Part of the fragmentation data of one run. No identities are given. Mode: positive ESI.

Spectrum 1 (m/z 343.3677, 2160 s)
{"m_z": [140.983, 191.844, 221.834, 229.808, 240.232, 264.169, 277.889], "RelativeIntensity": [0.52, 0.44, 0.54, 0.49, 1.00, 0.56, 0.51]}

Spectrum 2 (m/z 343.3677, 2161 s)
{"m_z": [95.128, 200.086, 213.040, 229.157, 243.157, 255.171, 259.223, 268.289, 269.222, 273.256, 283.136, 285.281, 299.238, 307.980, 313.361, 315.332, 325.391, 328.302], "RelativeIntensity": [0.63, 0.29, 0.27, 0.36, 0.42, 0.33, 0.49, 0.35, 0.61, 0.29, 0.43, 0.22, 0.62, 0.19, 0.44, 0.30, 1.00, 0.20]}

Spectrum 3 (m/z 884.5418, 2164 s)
{"m_z": [385.452, 460.954, 482.264, 504.589, 560.666, 587.327, 596.375, 691.119, 797.606, 799.889, 802.036, 824.911, 825.777, 826.501, 835.743, 847.597, 856.084, 866.270], "RelativeIntensity": [0.46, 0.25, 0.24, 0.37, 0.26, 0.27, 0.24, 0.31, 0.89, 1.00, 0.31, 0.70, 0.41, 0.28, 0.45, 0.28, 0.49, 0.49]}

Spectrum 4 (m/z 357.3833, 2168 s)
{"m_z": [101.932, 112.047, 128.953, 156.161, 176.857, 183.932, 188.920, 223.891, 268.996, 269.226, 285.009, 285.336, 286.008, 287.007, 308.265, 312.325, 339.346, 340.330], "RelativeIntensity": [0.14, 0.14, 0.27, 0.20, 0.15, 0.15, 0.14, 0.15, 0.39, 0.14, 0.29, 0.24, 0.26, 1.00, 0.14, 0.31, 0.35, 0.29]}

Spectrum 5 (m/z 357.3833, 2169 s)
{"m_z": [109.120, 148.974, 189.106, 213.155, 226.105, 231.269, 267.074, 268.117, 269.064, 271.990, 285.017, 285.889, 287.106, 288.052, 312.378, 313.221, 334.879, 339.256], "RelativeIntensity": [0.02, 0.02, 0.03, 0.02, 0.03, 0.02, 0.03, 0.05, 0.11, 0.04, 0.03, 0.02, 0.06, 0.04, 1.00, 0.02, 0.02, 0.16]}

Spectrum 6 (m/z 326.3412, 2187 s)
{"m_z": [132.120, 175.073, 183.161, 206.180, 220.250, 245.039, 250.964, 258.321, 266.077, 267.310, 270.291, 283.341, 290.361, 291.175, 294.354, 307.246, 308.330], "RelativeIntensity": [0.07, 0.08, 0.11, 0.06, 0.06, 0.11, 1.00, 0.09, 0.15, 0.18, 0.20, 0.08, 0.08, 0.06, 0.10, 0.06, 0.49]}

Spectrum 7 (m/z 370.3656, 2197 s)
{"m_z": [95.086, 102.091, 106.086, 109.100, 118.050, 128.953, 149.045, 150.042, 157.067, 195.036, 282.053, 300.062, 352.357], "RelativeIntensity": [0.03, 0.03, 0.04, 0.03, 0.04, 0.03, 0.10, 0.02, 0.02, 0.03, 0.05, 0.05, 1.00]}

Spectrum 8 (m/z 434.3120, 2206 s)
{"m_z": [190.190, 208.990, 292.171, 294.258, 322.037, 323.035, 324.901, 374.314, 375.365, 376.388, 377.809, 389.397, 392.327, 393.247, 399.392, 416.316, 417.334, 426.489], "RelativeIntensity": [0.13, 0.15, 0.11, 0.12, 0.25, 0.51, 0.25, 0.24, 0.17, 0.86, 0.26, 0.12, 0.16, 0.12, 0.13, 1.00, 0.52, 0.11]}

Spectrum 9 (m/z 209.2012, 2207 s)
{"m_z": [98.942, 109.128, 112.109, 121.132, 123.030, 135.024, 139.089, 149.067, 150.988, 153.125, 163.167, 165.112, 166.914, 168.029, 173.212, 182.181, 191.045, 192.197], "RelativeIntensity": [0.11, 0.17, 0.10, 0.11, 0.07, 0.09, 0.18, 0.54, 0.16, 0.09, 0.43, 0.10, 0.39, 0.15, 0.10, 0.49, 1.00, 0.10]}

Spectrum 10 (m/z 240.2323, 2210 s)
{"m_z": [90.008, 136.033, 137.092, 138.106, 155.192, 164.207, 169.123, 180.146, 181.078, 184.068, 194.072, 195.167, 196.194, 198.151, 205.178, 206.217, 222.278, 223.134], "RelativeIntensity": [0.09, 0.13, 0.11, 0.11, 0.15, 0.31, 0.19, 0.59, 0.57, 0.13, 0.10, 0.12, 0.16, 0.24, 0.20, 0.06, 1.00, 0.57]}

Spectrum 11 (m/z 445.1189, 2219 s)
{"m_z": [149.048, 176.955, 217.150, 221.132, 289.174, 341.141, 344.070, 359.099, 371.334, 387.345, 389.206, 399.428, 400.378, 409.295, 413.216, 427.443, 429.080, 436.946], "RelativeIntensity": [0.02, 0.01, 0.03, 0.01, 0.01, 0.03, 0.01, 0.01, 0.01, 0.02, 0.02, 0.03, 0.01, 0.01, 0.01, 0.20, 1.00, 0.02]}

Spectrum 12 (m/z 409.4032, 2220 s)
{"m_z": [95.070, 109.101, 123.022, 125.063, 137.013, 151.114, 165.092, 191.212, 193.189, 207.226, 225.227, 277.309, 293.268, 349.425, 353.342, 373.439, 391.354, 392.310], "RelativeIntensity": [0.06, 0.07, 0.12, 0.09, 0.07, 0.17, 0.12, 0.07, 0.10, 0.07, 0.09, 0.08, 0.07, 0.10, 0.14, 0.24, 1.00, 0.12]}

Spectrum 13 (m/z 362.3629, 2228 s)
{"m_z": [121.061, 129.006, 131.099, 149.119, 165.098, 177.198, 204.219, 224.226, 246.233, 274.170, 304.211, 307.236, 320.262, 326.937, 334.356, 344.231, 345.374, 346.292], "RelativeIntensity": [0.20, 0.15, 0.34, 0.14, 0.11, 0.17, 0.12, 0.13, 0.16, 0.14, 0.25, 0.19, 0.34, 0.24, 0.26, 0.49, 1.00, 0.18]}

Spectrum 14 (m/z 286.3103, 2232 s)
{"m_z": [83.023, 95.059, 128.888, 137.058, 154.095, 167.207, 177.135, 189.124, 201.085, 202.990, 204.810, 226.184, 227.149, 243.187, 253.229, 269.336, 270.208, 286.308], "RelativeIntensity": [0.01, 0.01, 0.01, 0.01, 0.01, 0.01, 0.06, 0.02, 0.02, 0.02, 0.01, 0.06, 0.04, 0.02, 0.01, 0.15, 0.01, 1.00]}

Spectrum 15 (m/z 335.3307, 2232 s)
{"m_z": [95.085, 97.065, 97.101, 107.085, 109.101, 111.116, 121.101, 123.117, 125.096, 135.117, 137.133, 149.132, 151.148, 167.143, 177.164, 191.179, 317.320, 335.333], "RelativeIntensity": [0.10, 0.06, 0.12, 0.07, 0.23, 0.13, 0.11, 0.25, 0.14, 0.05, 0.11, 0.13, 0.08, 0.20, 0.07, 0.12, 0.12, 1.00]}

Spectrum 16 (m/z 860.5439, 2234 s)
{"m_z": [455.127, 501.846, 516.480, 554.371, 591.687, 701.774, 713.507, 719.204, 772.835, 773.744, 797.258, 801.613, 816.989, 824.823, 830.178, 842.911, 843.766, 852.400], "RelativeIntensity": [0.15, 0.15, 0.23, 0.17, 0.47, 0.24, 0.19, 0.18, 0.27, 0.84, 0.17, 1.00, 0.26, 0.26, 0.29, 0.31, 0.40, 0.48]}

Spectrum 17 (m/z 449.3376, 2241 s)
{"m_z": [123.106, 183.160, 203.201, 291.246, 337.355, 345.132, 365.272, 375.745, 387.349, 389.474, 391.282, 393.369, 403.392, 404.396, 407.453, 431.486, 432.477, 433.265], "RelativeIntensity": [0.10, 0.05, 0.05, 0.05, 0.05, 0.05, 0.05, 0.06, 0.07, 0.15, 0.12, 0.08, 0.09, 0.12, 0.10, 1.00, 0.07, 0.09]}

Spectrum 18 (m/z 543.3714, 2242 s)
{"m_z": [333.129, 401.387, 403.328, 458.260, 459.316, 469.488, 471.504, 483.435, 485.491, 487.422, 496.504, 497.729, 498.456, 508.468, 525.688, 526.487, 534.461, 535.440], "RelativeIntensity": [0.06, 0.07, 0.06, 0.23, 0.09, 0.07, 0.07, 0.31, 0.16, 0.36, 0.22, 0.06, 0.26, 0.21, 1.00, 0.62, 0.14, 0.10]}

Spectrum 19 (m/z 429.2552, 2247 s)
{"m_z": [151.100, 271.299, 303.255, 309.332, 317.277, 319.036, 341.059, 342.174, 359.084, 369.200, 371.123, 373.285, 374.265, 384.347, 393.419, 401.970, 411.428, 412.444], "RelativeIntensity": [0.05, 0.05, 0.18, 0.06, 0.09, 0.27, 0.71, 0.11, 0.17, 0.08, 0.09, 1.00, 0.13, 0.06, 0.21, 0.07, 0.70, 0.09]}

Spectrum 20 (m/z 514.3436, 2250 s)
{"m_z": [252.114, 270.125, 308.179, 326.187, 346.154, 402.219, 441.256, 458.281, 514.344], "RelativeIntensity": [0.05, 0.01, 0.03, 0.03, 0.01, 0.49, 0.02, 0.76, 1.00]}

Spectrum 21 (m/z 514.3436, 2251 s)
{"m_z": [308.292, 402.250, 403.365, 458.305, 459.407, 496.445, 497.507, 505.990], "RelativeIntensity": [0.01, 0.15, 0.01, 1.00, 0.08, 0.01, 0.02, 0.01]}

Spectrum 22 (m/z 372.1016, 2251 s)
{"m_z": [92.097, 128.953, 268.000, 283.262, 285.011, 286.010, 315.344, 354.336, 356.070, 364.773, 364.899], "RelativeIntensity": [0.07, 0.25, 0.20, 0.14, 0.25, 0.43, 0.23, 0.10, 1.00, 0.08, 0.08]}

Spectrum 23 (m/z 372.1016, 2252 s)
{"m_z": [129.032, 130.020, 245.095, 260.211, 283.248, 284.123, 287.032, 301.946, 311.365, 314.254, 316.279, 317.152, 326.351, 327.293, 353.406, 354.326, 355.258, 356.057], "RelativeIntensity": [0.03, 0.02, 0.02, 0.03, 0.04, 0.01, 0.01, 0.02, 0.02, 0.06, 0.03, 0.03, 0.05, 0.03, 0.05, 0.11, 0.10, 1.00]}

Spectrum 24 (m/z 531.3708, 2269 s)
{"m_z": [214.157, 265.246, 277.194, 371.317, 429.480, 446.696, 457.380, 458.495, 471.488, 473.379, 475.418, 486.421, 495.498, 496.448, 503.660, 512.766, 513.485, 514.307], "RelativeIntensity": [0.09, 0.09, 0.14, 0.16, 0.10, 0.10, 0.22, 0.12, 0.21, 0.17, 0.16, 0.11, 0.12, 0.15, 0.09, 0.25, 1.00, 0.11]}

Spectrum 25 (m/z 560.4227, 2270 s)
{"m_z": [304.341, 402.252, 435.427, 442.396, 473.489, 497.100, 498.463, 500.420, 501.518, 502.334, 504.431, 515.491, 517.532, 523.505, 524.672, 541.645, 542.534, 543.500], "RelativeIntensity": [0.11, 0.12, 0.13, 0.34, 1.00, 0.15, 0.28, 0.17, 0.63, 0.10, 0.14, 0.84, 0.17, 0.12, 0.11, 0.21, 0.95, 0.71]}

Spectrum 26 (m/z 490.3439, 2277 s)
{"m_z": [219.183, 331.293, 345.831, 347.313, 371.372, 395.970, 402.236, 405.292, 416.319, 430.250, 431.519, 445.380, 462.491, 472.521, 473.479, 481.347, 482.076, 486.932], "RelativeIntensity": [0.09, 0.08, 0.07, 0.13, 0.08, 0.14, 0.10, 0.07, 0.11, 0.17, 0.09, 0.14, 0.07, 1.00, 0.54, 0.16, 0.11, 0.15]}

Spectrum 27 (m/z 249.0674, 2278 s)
{"m_z": [109.125, 113.054, 118.049, 123.116, 132.069, 133.137, 137.067, 151.081, 160.996, 176.175, 177.085, 189.153, 191.116, 205.064, 207.125, 213.221, 231.095, 246.203], "RelativeIntensity": [0.01, 0.02, 0.25, 0.06, 1.00, 0.02, 0.02, 0.01, 0.06, 0.11, 0.02, 0.05, 0.03, 0.02, 0.05, 0.02, 0.21, 0.01]}

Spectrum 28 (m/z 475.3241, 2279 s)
{"m_z": [142.037, 195.831, 197.151, 219.217, 236.123, 279.208, 305.129, 306.134, 307.135, 361.193, 362.196, 363.199, 376.261, 418.258, 419.261, 424.449, 438.294, 475.323], "RelativeIntensity": [0.01, 0.01, 0.01, 0.01, 0.01, 0.01, 0.02, 0.07, 0.07, 0.12, 0.66, 1.00, 0.02, 0.14, 0.54, 0.01, 0.01, 0.07]}

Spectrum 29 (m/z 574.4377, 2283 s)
{"m_z": [337.220, 427.479, 445.780, 473.423, 474.294, 475.042, 475.655, 487.710, 488.739, 511.495, 515.755, 516.445, 517.498, 518.457, 529.523, 538.378, 556.692, 557.510], "RelativeIntensity": [0.09, 0.13, 0.13, 0.46, 0.12, 0.12, 0.19, 0.09, 0.16, 0.14, 0.28, 1.00, 0.11, 0.31, 0.29, 0.12, 0.61, 0.35]}

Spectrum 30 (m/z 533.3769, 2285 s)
{"m_z": [391.461, 413.350, 415.361, 416.491, 443.431, 445.469, 447.923, 459.552, 473.550, 474.464, 475.498, 477.529, 488.657, 497.498, 514.700, 515.560, 516.377, 525.084], "RelativeIntensity": [0.04, 0.04, 0.04, 0.03, 0.02, 0.04, 0.03, 0.10, 1.00, 0.41, 0.12, 0.04, 0.05, 0.04, 0.03, 0.32, 0.10, 0.08]}

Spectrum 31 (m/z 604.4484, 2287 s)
{"m_z": [132.030, 222.988, 328.327, 414.424, 473.456, 474.342, 503.296, 519.522, 520.257, 523.929, 541.369, 546.446, 561.262, 568.619, 581.684, 585.426, 586.514, 587.382], "RelativeIntensity": [1.00, 0.03, 0.03, 0.02, 0.29, 0.03, 0.04, 0.07, 0.02, 0.04, 0.03, 0.08, 0.03, 0.04, 0.02, 0.03, 0.19, 0.14]}

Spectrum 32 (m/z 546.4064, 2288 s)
{"m_z": [431.263, 457.451, 462.084, 473.348, 482.798, 485.799, 487.427, 490.425, 499.498, 501.686, 503.346, 511.487, 517.156, 527.790, 528.543, 529.457, 530.142, 537.689], "RelativeIntensity": [0.04, 0.03, 0.05, 1.00, 0.03, 0.04, 0.08, 0.06, 0.03, 0.04, 0.07, 0.03, 0.03, 0.03, 0.16, 0.34, 0.03, 0.05]}

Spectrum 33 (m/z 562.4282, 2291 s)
{"m_z": [329.048, 434.223, 461.398, 464.726, 467.245, 475.387, 476.866, 478.030, 484.169, 488.249, 502.453, 504.528, 506.438, 517.766, 519.491, 543.704, 544.560, 545.431], "RelativeIntensity": [0.48, 0.11, 0.15, 0.12, 0.62, 0.24, 0.17, 0.20, 0.18, 0.15, 0.52, 0.29, 0.20, 0.16, 0.14, 0.22, 1.00, 0.36]}

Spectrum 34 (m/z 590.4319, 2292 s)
{"m_z": [222.241, 266.856, 408.203, 473.453, 474.580, 490.344, 505.790, 508.596, 514.591, 530.512, 532.443, 533.122, 535.098, 545.496, 555.577, 571.903, 572.583, 573.419], "RelativeIntensity": [0.05, 0.07, 0.06, 0.16, 0.05, 0.06, 0.08, 0.05, 0.07, 0.21, 0.12, 0.05, 0.05, 0.14, 0.05, 0.07, 0.36, 1.00]}

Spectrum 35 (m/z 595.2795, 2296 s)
{"m_z": [239.294, 322.066, 407.424, 418.314, 510.335, 513.484, 520.622, 532.574, 535.524, 536.406, 537.736, 549.053, 550.436, 551.610, 575.574, 576.775, 578.182, 582.288], "RelativeIntensity": [0.28, 0.33, 0.01, 0.01, 0.03, 0.02, 0.01, 0.01, 0.02, 0.01, 0.03, 0.01, 0.02, 0.02, 0.02, 0.09, 1.00, 0.02]}

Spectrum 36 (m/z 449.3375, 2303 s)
{"m_z": [151.107, 197.129, 265.249, 289.258, 291.292, 307.358, 319.388, 361.676, 376.360, 389.425, 391.384, 393.296, 406.107, 413.485, 419.235, 431.439, 432.404, 433.160], "RelativeIntensity": [0.05, 0.03, 0.05, 0.04, 0.05, 0.03, 0.03, 0.04, 0.03, 0.20, 0.15, 0.10, 0.06, 0.11, 0.04, 1.00, 0.10, 0.17]}

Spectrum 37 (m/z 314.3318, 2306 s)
{"m_z": [254.293, 255.015, 296.322, 297.232], "RelativeIntensity": [1.00, 0.01, 0.01, 0.01]}

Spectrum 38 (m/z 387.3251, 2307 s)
{"m_z": [145.101, 149.075, 173.070, 177.062, 187.178, 201.079, 202.014, 215.209, 217.122, 219.150, 289.337, 295.294, 303.291, 325.776, 326.663, 359.301, 369.363, 370.292], "RelativeIntensity": [0.02, 0.03, 0.07, 0.03, 0.03, 1.00, 0.07, 0.02, 0.02, 0.07, 0.02, 0.02, 0.02, 0.02, 0.03, 0.02, 0.23, 0.03]}

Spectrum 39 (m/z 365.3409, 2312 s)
{"m_z": [95.085, 97.101, 109.101, 111.117, 113.059, 123.081, 123.117, 127.075, 137.096, 137.132, 151.112, 151.148, 155.107, 165.163, 179.143, 179.179, 347.332, 365.343], "RelativeIntensity": [0.59, 0.32, 0.85, 0.28, 0.51, 0.20, 1.00, 0.20, 0.22, 0.73, 0.20, 0.59, 0.41, 0.27, 0.25, 0.28, 0.31, 0.67]}

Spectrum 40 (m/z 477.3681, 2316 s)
{"m_z": [209.140, 221.100, 268.286, 282.134, 295.150, 369.250, 370.233, 376.405, 394.830, 417.249, 418.371, 419.390, 420.515, 421.341, 441.299, 444.400, 458.451, 460.371], "RelativeIntensity": [0.09, 0.14, 0.21, 0.09, 0.07, 0.08, 0.31, 0.07, 0.08, 0.13, 0.08, 0.21, 0.12, 0.22, 0.14, 0.08, 0.12, 1.00]}

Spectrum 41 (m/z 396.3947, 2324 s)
{"m_z": [118.125, 162.972, 250.258, 281.196, 284.303, 285.318, 298.272, 309.290, 311.147, 341.225, 350.362, 351.237, 352.334, 355.324, 361.393, 364.446, 378.347, 379.396], "RelativeIntensity": [0.03, 0.03, 0.04, 0.05, 0.32, 0.06, 0.04, 0.04, 0.05, 0.03, 0.25, 0.06, 0.06, 0.04, 0.05, 0.05, 1.00, 0.17]}

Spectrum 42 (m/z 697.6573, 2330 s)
{"m_z": [360.324, 369.312, 565.629, 573.892, 589.369, 599.729, 600.686, 612.231, 613.250, 616.448, 638.594, 639.519, 640.482, 641.392, 651.782, 679.719, 680.722, 681.422], "RelativeIntensity": [0.74, 0.43, 0.25, 0.22, 0.21, 0.92, 0.51, 0.40, 0.50, 0.24, 0.67, 0.60, 0.44, 0.26, 0.20, 0.93, 1.00, 0.27]}

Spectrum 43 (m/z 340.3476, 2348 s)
{"m_z": [97.011, 150.031, 199.122, 200.174, 213.189, 227.232, 228.221, 241.159, 242.286, 256.210, 269.269, 270.244, 284.248, 303.345, 304.299, 305.314, 322.335, 323.314], "RelativeIntensity": [0.02, 0.02, 0.02, 0.02, 0.02, 0.02, 0.02, 0.02, 0.02, 0.02, 0.02, 0.03, 0.03, 0.06, 0.13, 0.48, 0.22, 1.00]}

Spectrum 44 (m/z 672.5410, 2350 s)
{"m_z": [363.202, 389.475, 475.514, 476.466, 500.554, 501.528, 518.503, 527.657, 556.645, 560.467, 588.178, 597.671, 598.820, 612.606, 613.710, 654.500, 655.623, 657.685], "RelativeIntensity": [0.04, 0.02, 0.36, 0.03, 0.03, 0.06, 0.03, 0.02, 0.02, 1.00, 0.02, 0.02, 0.02, 0.21, 0.02, 0.03, 0.02, 0.03]}

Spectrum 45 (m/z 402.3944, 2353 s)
{"m_z": [99.076, 115.009, 125.033, 127.096, 133.003, 139.127, 151.158, 155.119, 191.188, 192.226, 283.273, 295.314, 317.042, 319.342, 346.307, 347.303, 383.761, 385.321], "RelativeIntensity": [0.09, 1.00, 0.12, 0.10, 0.11, 0.06, 0.11, 0.08, 0.06, 0.10, 0.34, 0.13, 0.11, 0.05, 0.09, 0.09, 0.08, 0.48]}

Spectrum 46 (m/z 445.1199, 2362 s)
{"m_z": [95.085, 107.005, 107.967, 114.863, 121.135, 128.954, 149.045, 149.060, 165.091, 172.196, 191.107, 217.903, 274.909, 341.018, 359.029, 379.760, 417.054, 427.413], "RelativeIntensity": [0.20, 0.08, 0.11, 0.08, 0.09, 0.11, 0.25, 0.23, 0.29, 0.09, 0.35, 0.08, 0.10, 0.79, 1.00, 0.08, 0.08, 0.19]}

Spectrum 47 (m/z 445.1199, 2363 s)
{"m_z": [149.090, 165.126, 197.195, 203.166, 211.229, 235.286, 239.275, 311.371, 341.165, 359.244, 360.315, 385.263, 387.404, 399.382, 409.386, 427.450, 429.123, 437.007], "RelativeIntensity": [0.03, 0.02, 0.01, 0.01, 0.01, 0.01, 0.03, 0.01, 0.03, 0.02, 0.05, 0.01, 0.07, 0.01, 0.02, 0.20, 1.00, 0.03]}

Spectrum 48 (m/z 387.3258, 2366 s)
{"m_z": [135.069, 145.044, 173.006, 177.033, 187.029, 201.058, 202.220, 203.174, 219.156, 243.187, 303.110, 327.320, 329.366, 342.661, 343.336, 352.278, 369.320, 370.316], "RelativeIntensity": [0.02, 0.02, 0.10, 0.01, 0.01, 1.00, 0.03, 0.01, 0.06, 0.01, 0.02, 0.01, 0.02, 0.01, 0.01, 0.01, 0.11, 0.06]}

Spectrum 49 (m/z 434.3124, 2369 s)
{"m_z": [98.984, 105.070, 110.036, 128.953, 150.144, 164.947, 174.198, 205.787, 210.951, 211.910, 231.818, 345.115, 359.916, 376.258, 434.310], "RelativeIntensity": [0.30, 1.00, 0.06, 0.11, 0.05, 0.06, 0.06, 0.07, 0.09, 0.06, 0.05, 0.06, 0.05, 0.13, 0.20]}

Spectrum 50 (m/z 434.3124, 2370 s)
{"m_z": [105.112, 208.794, 233.199, 235.101, 311.236, 321.047, 323.019, 325.053, 349.424, 350.146, 374.339, 379.342, 390.247, 393.406, 398.326, 416.420, 417.345, 418.168], "RelativeIntensity": [0.15, 0.07, 0.14, 0.24, 1.00, 0.09, 0.32, 0.14, 0.08, 0.07, 0.13, 0.23, 0.11, 0.09, 0.07, 0.75, 0.20, 0.07]}

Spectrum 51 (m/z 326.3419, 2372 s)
{"m_z": [137.180, 175.028, 183.226, 221.185, 226.215, 228.282, 234.267, 241.914, 250.976, 266.156, 267.129, 269.195, 281.285, 284.220, 290.162, 294.241, 308.267, 309.268], "RelativeIntensity": [0.07, 0.08, 0.08, 0.07, 0.11, 0.08, 0.09, 0.09, 1.00, 0.19, 0.18, 0.11, 0.12, 0.21, 0.07, 0.10, 0.43, 0.47]}

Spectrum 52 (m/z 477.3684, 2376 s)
{"m_z": [151.055, 195.227, 221.218, 308.098, 317.363, 370.300, 389.391, 391.981, 392.846, 395.230, 401.482, 417.226, 420.362, 441.470, 459.409, 460.264, 461.018, 469.426], "RelativeIntensity": [0.04, 0.04, 0.04, 0.04, 0.06, 0.10, 0.06, 0.05, 0.09, 0.05, 0.04, 0.06, 0.05, 0.08, 0.95, 1.00, 0.06, 0.04]}

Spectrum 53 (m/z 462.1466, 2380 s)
{"m_z": [290.344, 292.314, 321.344, 364.416, 375.404, 377.284, 385.227, 398.358, 402.375, 403.420, 404.716, 415.424, 417.455, 432.118, 445.148, 446.420, 447.512], "RelativeIntensity": [0.02, 0.01, 0.02, 0.03, 0.02, 0.02, 0.01, 0.01, 0.02, 0.01, 0.02, 0.01, 0.04, 0.02, 1.00, 0.04, 0.01]}

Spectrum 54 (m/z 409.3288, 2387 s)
{"m_z": [97.090, 109.045, 111.046, 123.086, 137.114, 139.120, 151.064, 165.162, 233.257, 293.340, 297.356, 309.289, 333.678, 353.387, 367.354, 374.425, 390.814, 391.469], "RelativeIntensity": [0.04, 0.04, 0.05, 0.04, 0.04, 0.03, 0.13, 0.07, 0.03, 0.03, 0.04, 0.04, 0.04, 0.09, 0.04, 0.03, 0.09, 1.00]}

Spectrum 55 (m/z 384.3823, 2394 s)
{"m_z": [103.076, 269.035, 293.273, 298.311, 323.330, 328.357, 339.034, 342.221, 354.373, 366.371], "RelativeIntensity": [0.06, 0.04, 0.04, 0.15, 1.00, 0.23, 0.04, 0.04, 0.07, 0.13]}

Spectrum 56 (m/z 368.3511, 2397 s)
{"m_z": [81.114, 97.130, 109.138, 123.167, 125.025, 136.898, 149.094, 151.172, 281.103, 295.338, 298.945, 310.240, 311.282, 313.383, 323.360, 340.414, 350.397, 351.416], "RelativeIntensity": [0.02, 0.04, 0.04, 0.04, 0.02, 0.03, 0.02, 0.01, 0.10, 0.05, 0.05, 0.03, 0.02, 0.12, 0.82, 1.00, 0.16, 0.04]}

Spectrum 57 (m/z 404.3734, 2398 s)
{"m_z": [128.954, 131.835, 264.135], "RelativeIntensity": [1.00, 0.50, 0.51]}

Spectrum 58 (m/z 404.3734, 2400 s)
{"m_z": [109.097, 133.091, 138.147, 151.166, 152.150, 223.185, 307.214, 319.274, 320.132, 329.327, 330.300, 341.047, 347.279, 359.413, 376.669, 386.345, 387.340, 396.430], "RelativeIntensity": [0.06, 0.05, 0.06, 0.19, 0.07, 0.05, 0.08, 0.09, 0.08, 0.09, 0.15, 0.08, 0.05, 0.08, 0.08, 0.35, 1.00, 0.11]}

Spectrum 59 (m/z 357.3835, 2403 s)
{"m_z": [90.895, 132.832, 184.207, 216.814, 268.995, 285.009, 286.009, 287.006, 288.006, 312.326], "RelativeIntensity": [0.11, 0.13, 0.14, 0.12, 0.30, 0.21, 0.12, 1.00, 0.16, 0.30]}

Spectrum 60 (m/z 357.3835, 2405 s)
{"m_z": [135.067, 191.165, 199.127, 204.086, 217.127, 241.173, 245.149, 269.066, 283.207, 296.307, 297.190, 298.161, 301.063, 312.336, 313.117, 321.345, 339.190, 341.224], "RelativeIntensity": [0.02, 0.03, 0.03, 0.02, 0.05, 0.03, 0.03, 0.16, 0.03, 0.03, 0.02, 0.03, 0.02, 1.00, 0.08, 0.03, 0.12, 0.03]}

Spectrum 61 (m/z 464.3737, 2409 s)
{"m_z": [275.222, 288.295, 377.333, 404.404, 405.487, 406.492, 408.389, 418.040, 419.318, 420.290, 422.472, 445.485, 447.290], "RelativeIntensity": [0.01, 0.01, 0.01, 0.01, 0.02, 0.02, 0.01, 0.03, 1.00, 0.01, 0.01, 0.01, 0.19]}

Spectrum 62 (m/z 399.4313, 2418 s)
{"m_z": [111.060, 129.086, 199.022, 231.176, 255.139, 273.295, 299.182, 300.275, 311.370, 313.821, 315.205, 339.320, 341.029, 343.126, 355.151, 363.365, 381.334, 382.423], "RelativeIntensity": [0.04, 0.08, 0.08, 0.16, 0.56, 0.15, 1.00, 0.04, 0.11, 0.05, 0.03, 0.08, 0.05, 0.03, 0.03, 0.03, 0.28, 0.13]}

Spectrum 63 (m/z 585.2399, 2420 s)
{"m_z": [211.165, 340.035, 565.950, 566.906, 568.210], "RelativeIntensity": [0.25, 0.14, 0.03, 0.06, 1.00]}

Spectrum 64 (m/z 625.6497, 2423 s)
{"m_z": [109.087, 111.053, 149.022, 312.326, 313.329, 314.333, 342.264, 368.286, 413.675, 434.663, 556.697], "RelativeIntensity": [0.02, 0.02, 0.02, 0.48, 1.00, 0.52, 0.02, 0.03, 0.02, 0.03, 0.03]}

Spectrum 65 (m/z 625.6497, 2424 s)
{"m_z": [312.327, 313.311, 314.319, 607.601], "RelativeIntensity": [0.49, 1.00, 0.49, 0.02]}

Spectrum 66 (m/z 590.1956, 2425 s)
{"m_z": [262.279, 291.292, 346.361, 405.068, 431.046, 447.539, 488.568, 505.427, 527.622, 529.661, 530.687, 532.244, 540.771, 545.470, 558.666, 571.539, 572.617, 573.448], "RelativeIntensity": [0.07, 0.08, 0.07, 0.07, 0.08, 0.08, 0.10, 0.15, 0.20, 0.10, 0.16, 0.10, 0.07, 0.19, 0.07, 0.42, 0.61, 1.00]}

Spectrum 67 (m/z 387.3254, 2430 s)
{"m_z": [135.111, 149.028, 173.046, 201.076, 202.032, 203.168, 219.100, 243.154, 257.227, 313.141, 327.228, 331.247, 369.295, 370.449], "RelativeIntensity": [0.01, 0.01, 0.11, 1.00, 0.03, 0.01, 0.07, 0.02, 0.02, 0.03, 0.01, 0.13, 0.09, 0.01]}

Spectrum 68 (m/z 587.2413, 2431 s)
{"m_z": [193.140, 211.132, 212.130, 340.038, 341.109, 342.063, 446.273, 502.410, 504.538, 524.425, 527.454, 528.747, 529.532, 567.637, 568.844, 570.113, 570.739, 578.699], "RelativeIntensity": [0.01, 0.14, 0.02, 0.03, 0.02, 0.08, 0.01, 0.03, 0.01, 0.02, 0.01, 0.01, 0.03, 0.02, 0.05, 1.00, 0.05, 0.03]}

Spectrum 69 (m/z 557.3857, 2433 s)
{"m_z": [413.401, 437.085, 440.776, 441.683, 445.401, 494.786, 497.534, 499.439, 500.593, 501.438, 512.810, 514.262, 521.357, 538.875, 539.558, 540.563, 548.874, 549.577], "RelativeIntensity": [0.11, 0.06, 0.09, 0.07, 0.13, 0.10, 0.07, 0.11, 0.08, 0.32, 0.11, 0.10, 0.10, 0.34, 1.00, 0.27, 0.09, 0.07]}

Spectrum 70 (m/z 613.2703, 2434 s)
{"m_z": [356.199, 357.186, 358.180, 430.200, 511.689, 521.614, 527.726, 528.581, 539.490, 553.461, 555.608, 557.480, 567.133, 583.510, 594.672, 595.665, 596.649, 604.965], "RelativeIntensity": [0.16, 0.12, 0.36, 0.13, 0.13, 0.13, 0.15, 0.14, 0.15, 0.12, 0.38, 0.13, 0.14, 0.14, 0.30, 1.00, 0.49, 0.16]}

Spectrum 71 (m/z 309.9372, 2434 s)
{"m_z": [95.085, 108.062, 109.101, 111.117, 128.953, 135.001, 156.087], "RelativeIntensity": [0.90, 0.63, 0.72, 0.58, 1.00, 0.51, 0.47]}

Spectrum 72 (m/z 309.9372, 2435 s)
{"m_z": [81.010, 95.103, 117.134, 123.029, 162.174, 169.086, 195.063, 212.243, 240.259, 250.123, 253.287, 254.294, 264.209, 265.178, 275.197, 291.254, 292.163, 293.252], "RelativeIntensity": [0.22, 0.21, 0.17, 0.31, 0.20, 0.19, 0.21, 0.36, 0.30, 0.53, 0.24, 0.25, 0.20, 0.19, 0.17, 0.43, 1.00, 0.58]}

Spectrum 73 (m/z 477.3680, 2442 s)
{"m_z": [208.200, 222.125, 333.198, 335.414, 351.415, 364.418, 370.126, 401.473, 419.459, 420.447, 421.406, 432.496, 433.490, 442.522, 444.279, 459.490, 460.285, 468.965], "RelativeIntensity": [0.05, 0.04, 0.05, 0.06, 0.04, 0.06, 0.20, 0.04, 0.11, 0.07, 0.08, 0.13, 0.07, 0.05, 0.06, 0.77, 1.00, 0.06]}

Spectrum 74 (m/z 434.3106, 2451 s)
{"m_z": [105.090, 233.229, 235.255, 275.326, 294.331, 311.152, 321.104, 322.087, 322.995, 325.114, 339.158, 350.056, 374.402, 376.394, 386.272, 399.469, 416.427, 417.349], "RelativeIntensity": [0.09, 0.03, 0.03, 0.02, 0.04, 1.00, 0.07, 0.02, 0.10, 0.04, 0.03, 0.02, 0.03, 0.08, 0.03, 0.02, 0.16, 0.08]}

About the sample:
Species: Homo sapiens
MS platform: LTQ Orbitrap Velos
Treatment: mock infection (no virus)
Method: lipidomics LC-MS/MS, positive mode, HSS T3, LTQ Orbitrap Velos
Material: primary lung fibroblasts
Time: 0 h
Dataset: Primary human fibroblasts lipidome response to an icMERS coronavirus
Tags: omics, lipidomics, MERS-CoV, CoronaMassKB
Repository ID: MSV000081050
